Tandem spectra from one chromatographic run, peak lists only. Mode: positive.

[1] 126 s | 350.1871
strong (>30%): 74.0971 132.0553
medium (5-30%): 176.1069 222.1129 96.0786 250.1062 204.1013 244.1334 58.0036 150.9152 234.9804

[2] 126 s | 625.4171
strong (>30%): 74.0971 185.1594
medium (5-30%): 183.1623 147.1857
weak (<5%): 75.1003 184.1646 186.1628 57.0707 405.3916

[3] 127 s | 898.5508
strong (>30%): 74.0971 183.1626 185.1594
medium (5-30%): 403.2908 147.1857 405.2882 294.2253 303.3475 184.1654
weak (<5%): 303.3141 401.2929 292.2294 75.1002 186.1623 132.0553 406.2945 407.2828 404.2906 435.3176 271.7125 193.0512

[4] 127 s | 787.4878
strong (>30%): 74.0971 183.1625 185.1595
medium (5-30%): 147.1859 403.2905 294.2244
weak (<5%): 405.2849 184.1653 132.0557 292.2265

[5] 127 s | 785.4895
strong (>30%): 74.0971 183.1626 185.1593
medium (5-30%): 147.1855 403.2922 294.2248
weak (<5%): 303.3184 292.2269 184.1651 401.2941 405.2884 340.1387 684.4622 354.1487 204.7582

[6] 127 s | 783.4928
strong (>30%): 183.1624 74.0971
medium (5-30%): 185.1595 147.1857 401.2931 403.2883 292.2281
weak (<5%): 294.2276 267.2439 105.8767 703.6442

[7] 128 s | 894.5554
strong (>30%): 183.1623 74.0971 185.1593
medium (5-30%): 403.2907 147.1856 401.2940 292.2282 405.2873
weak (<5%): 294.2258 184.1661 403.2295 75.1002 402.2973

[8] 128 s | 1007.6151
strong (>30%): 183.1624 74.0971 185.1593 403.2927
medium (5-30%): 405.2906 147.1852 401.2944 184.1655 294.2235 407.2880 404.2917

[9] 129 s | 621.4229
strong (>30%): 74.0971 183.1623
medium (5-30%): 185.1593 147.1857
weak (<5%): 57.0706

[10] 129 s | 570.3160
strong (>30%): 132.0552 74.0971
medium (5-30%): 134.0522 183.1622 96.0790 205.1446 241.1226 303.3460
weak (<5%): 303.3052 185.1585 460.4406 293.6847 60.0160 263.0031

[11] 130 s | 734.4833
strong (>30%): 74.0970 183.1623 185.1593
medium (5-30%): 147.1856
weak (<5%): 294.2252 184.1653 75.1004 403.2896 405.2891 186.1618 303.3321 292.2284 296.2242 57.0707

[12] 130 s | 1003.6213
strong (>30%): 183.1623 74.0970 403.2916
medium (5-30%): 185.1593 401.2945 147.1855 405.2875 292.2278
weak (<5%): 294.2253 222.9404 184.1665 402.2955 589.6784 225.9383 157.9595 382.3668 74.0143

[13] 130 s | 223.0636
strong (>30%): 223.0630 123.0805 209.0120
medium (5-30%): 207.0327 187.1482 102.9499 63.0002 91.0579

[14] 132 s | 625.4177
strong (>30%): 74.0970 185.1592
medium (5-30%): 183.1623 147.1857
weak (<5%): 75.1002 184.1659 57.0706 186.1628

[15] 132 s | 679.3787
strong (>30%): 132.0551 74.0971
medium (5-30%): 183.1622 134.0524 205.1443 241.1214 96.0787 352.1827 350.1869 185.1591 243.1176
weak (<5%): 147.1857 303.3093 207.1414 51.9631 186.1628 97.8926 569.3029 75.1004 57.0705 65.9573

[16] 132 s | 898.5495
strong (>30%): 74.0970 183.1623 185.1593
medium (5-30%): 147.1853 403.2914 405.2884 294.2254
weak (<5%): 401.2947 186.1624 292.2288 303.3183 132.0550 184.1661 296.2231 250.1464 75.1003 393.2057 744.7773 67.0611

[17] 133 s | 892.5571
strong (>30%): 183.1623 74.0970
medium (5-30%): 401.2940 147.1855 185.1593 403.2919 292.2280
weak (<5%): 294.2257 220.2770 402.2963

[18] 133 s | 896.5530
strong (>30%): 183.1624 74.0971 185.1593
medium (5-30%): 403.2916 147.1856 405.2881 401.2943 294.2251
weak (<5%): 184.1650 292.2279 75.1005 404.2904 455.8366 148.1884 739.9539 198.8763 186.1613

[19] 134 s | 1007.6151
strong (>30%): 183.1623 74.0970 185.1594 405.2867 403.2896
medium (5-30%): 147.1856 401.2933 184.1656 294.2243 894.2601 444.7783 292.2260 717.6296 360.4425 328.7000 197.1132
weak (<5%): 78.0782 75.1005

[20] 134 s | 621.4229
strong (>30%): 74.0970 183.1623
medium (5-30%): 185.1593 147.1856
weak (<5%): 57.0705

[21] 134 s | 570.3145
strong (>30%): 132.0552 74.0970
medium (5-30%): 134.0522 183.1619 96.0786 241.1211 205.1441 303.3435
weak (<5%): 147.1854 243.1180 303.3066 207.1414 336.1633 128.9990 163.1715 123.9922 95.9295

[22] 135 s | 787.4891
strong (>30%): 74.0971 183.1624 185.1592
medium (5-30%): 147.1857 403.2887 303.3253 294.2245
weak (<5%): 405.2843 292.2279 122.9668 564.5303 59.0498 252.7386 126.1173 397.0829

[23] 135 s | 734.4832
strong (>30%): 74.0971 183.1624 185.1593
medium (5-30%): 147.1856
weak (<5%): 184.1660 294.2250 75.1003 405.2906 186.1627 296.2235 57.0706

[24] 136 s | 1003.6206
strong (>30%): 183.1623 74.0970
medium (5-30%): 403.2917 401.2931 185.1593 147.1855 292.2285 405.2865 294.2253
weak (<5%): 221.9469 402.2988 401.2367 184.1657 589.9081 208.9294 228.9567 708.8835 393.1799 161.9292 152.0183

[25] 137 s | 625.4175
strong (>30%): 74.0971 185.1594
medium (5-30%): 183.1625 147.1857
weak (<5%): 75.1002 184.1667 57.0706

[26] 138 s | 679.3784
strong (>30%): 132.0553 74.0971
medium (5-30%): 183.1626 134.0521 205.1444 241.1208 352.1861 96.0788 350.1872 243.1178 185.1590
weak (<5%): 207.1405 147.1863 303.3262 186.1612 75.1007 570.4312 57.0705 621.9840 243.1782

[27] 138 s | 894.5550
strong (>30%): 183.1624 74.0971 185.1595
medium (5-30%): 403.2912 147.1856 401.2939 292.2282
weak (<5%): 294.2260 405.2891 184.1658 303.3388

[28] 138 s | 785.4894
strong (>30%): 74.0971 183.1623 185.1593
medium (5-30%): 147.1859 403.2910 401.2927 294.2247 292.2262
weak (<5%): 69.8784 184.1649 276.8831 303.3061 106.8938 115.8982 395.2541 84.8723

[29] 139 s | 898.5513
strong (>30%): 74.0971 183.1626 185.1594
medium (5-30%): 403.2921 147.1858 405.2890 218.8696 184.1647 294.2237
weak (<5%): 296.2232 401.2928 292.2291 856.0504 297.6886 420.0456 103.0386 130.8600

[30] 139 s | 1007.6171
strong (>30%): 183.1624 74.0971 185.1596 403.2909 405.2897
medium (5-30%): 147.1854 401.2943 589.8926 294.2248 184.1664 525.0487
weak (<5%): 407.2856 373.3496 107.0793

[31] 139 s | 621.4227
strong (>30%): 74.0971 183.1624
medium (5-30%): 185.1594 147.1857
weak (<5%): 57.0706

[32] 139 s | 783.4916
strong (>30%): 183.1624 74.0971
medium (5-30%): 185.1595 147.1857 401.2931 292.2271 403.2884
weak (<5%): 294.2246 303.3162 184.1651 303.3510 65.0040 192.0160 91.1099

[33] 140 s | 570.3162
strong (>30%): 132.0552 74.0970
medium (5-30%): 134.0519 96.0790 183.1623 205.1443 241.1196
weak (<5%): 243.1194 207.1411 147.1853 530.8950 83.8973 330.1183 275.1338

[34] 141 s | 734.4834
strong (>30%): 74.0970 183.1623 185.1592
medium (5-30%): 147.1856
weak (<5%): 294.2259 184.1653 75.1004 405.2891 403.2911 186.1622 296.2224 57.0705 292.2268 220.2586

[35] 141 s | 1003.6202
strong (>30%): 183.1624 74.0971
medium (5-30%): 403.2911 185.1591 401.2935 147.1856 292.2272 405.2863
weak (<5%): 219.9781 294.2267 219.9521 303.3282 976.2807 402.2948 503.9649 78.0905

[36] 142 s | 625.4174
strong (>30%): 74.0971 185.1594
medium (5-30%): 183.1623 147.1855 217.8707
weak (<5%): 75.1005 57.0705 184.1659 186.1637 303.3149

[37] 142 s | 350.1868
strong (>30%): 74.0971 132.0550
medium (5-30%): 96.0786 224.5361 163.4643 146.2047 78.7192 186.7676 57.7325

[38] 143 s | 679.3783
strong (>30%): 132.0552 74.0971
medium (5-30%): 183.1624 134.0524 205.1445 241.1214 350.1876 96.0791 185.1590 243.1175
weak (<5%): 352.1836 207.1413 147.1855 75.1001 186.1620 184.1659 174.8040 302.2599 491.4070 136.9309 56.9052 582.4165 75.9586 70.8849

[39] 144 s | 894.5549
strong (>30%): 183.1623 74.0971 185.1593
medium (5-30%): 403.2912 147.1856 401.2932 292.2281 294.2255 405.2888
weak (<5%): 184.1660 303.3139 75.1004 402.3019 403.2295

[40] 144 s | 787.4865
strong (>30%): 74.0971 183.1624 185.1593
medium (5-30%): 147.1858 403.2903 405.2867 294.2246 132.0551 184.1649
weak (<5%): 292.2258 303.3389 172.0462 462.5145 119.1392

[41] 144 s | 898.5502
strong (>30%): 74.0971 183.1625 185.1595
medium (5-30%): 403.2896 147.1859 405.2875 303.3161 294.2264 407.2843
weak (<5%): 186.1626 184.1662 296.2207 75.1003 132.0553 148.1882 684.3546 204.0020 762.9562

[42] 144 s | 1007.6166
strong (>30%): 183.1623 74.0971 185.1595 403.2893 405.2907
medium (5-30%): 147.1858 401.2928 292.2280 296.2210 303.3359 294.2248 170.0953 101.9167
weak (<5%): 285.0168 147.1721 80.0275

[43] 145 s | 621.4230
strong (>30%): 74.0970 183.1623
medium (5-30%): 185.1593 147.1856
weak (<5%): 57.0706

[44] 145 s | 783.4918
strong (>30%): 183.1624 74.0971
medium (5-30%): 185.1593 147.1857 401.2936 403.2875 292.2271
weak (<5%): 303.3288 294.2250 131.1182 57.0707 115.0597

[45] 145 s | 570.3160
strong (>30%): 132.0552 74.0971
medium (5-30%): 134.0523 96.0788 218.8668 183.1619 205.1435 241.1206
weak (<5%): 243.1179 185.1599 112.1299 271.1818 244.1629 283.9192

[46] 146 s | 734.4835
strong (>30%): 74.0971 183.1624 185.1594
medium (5-30%): 147.1857
weak (<5%): 294.2249 184.1662 75.1003 403.2904 186.1630 405.2892 57.0706 292.2295

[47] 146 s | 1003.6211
strong (>30%): 183.1624 74.0971 185.1592
medium (5-30%): 403.2908 401.2934 147.1855 292.2281
weak (<5%): 405.2869 220.0405 294.2258 184.1650 402.2921 572.2302 79.9515 100.9488

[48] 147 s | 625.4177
strong (>30%): 74.0971 185.1594
medium (5-30%): 183.1624 147.1856
weak (<5%): 217.8819 75.1004 184.1648 217.8562 57.0706

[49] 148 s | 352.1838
strong (>30%): 74.0971 132.0552
medium (5-30%): 134.0521 96.0786 106.8867 314.9546 163.8873 249.2282

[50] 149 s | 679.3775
strong (>30%): 132.0552 74.0971
medium (5-30%): 183.1622 134.0524 205.1442 241.1208 352.1829 350.1871 96.0788 185.1590 243.1179
weak (<5%): 147.1852 207.1405 182.8457 184.1647 87.9875 597.2808 62.0218 78.0424 50.0027

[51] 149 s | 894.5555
strong (>30%): 183.1623 74.0970 185.1593
medium (5-30%): 403.2910 401.2933 147.1856 292.2286
weak (<5%): 294.2254 405.2869 184.1662 220.2768 75.1002 403.2301

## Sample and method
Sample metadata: run type: pooled QC
Dataset: ChemProp2-Xenobiotic Metabolism
Accession: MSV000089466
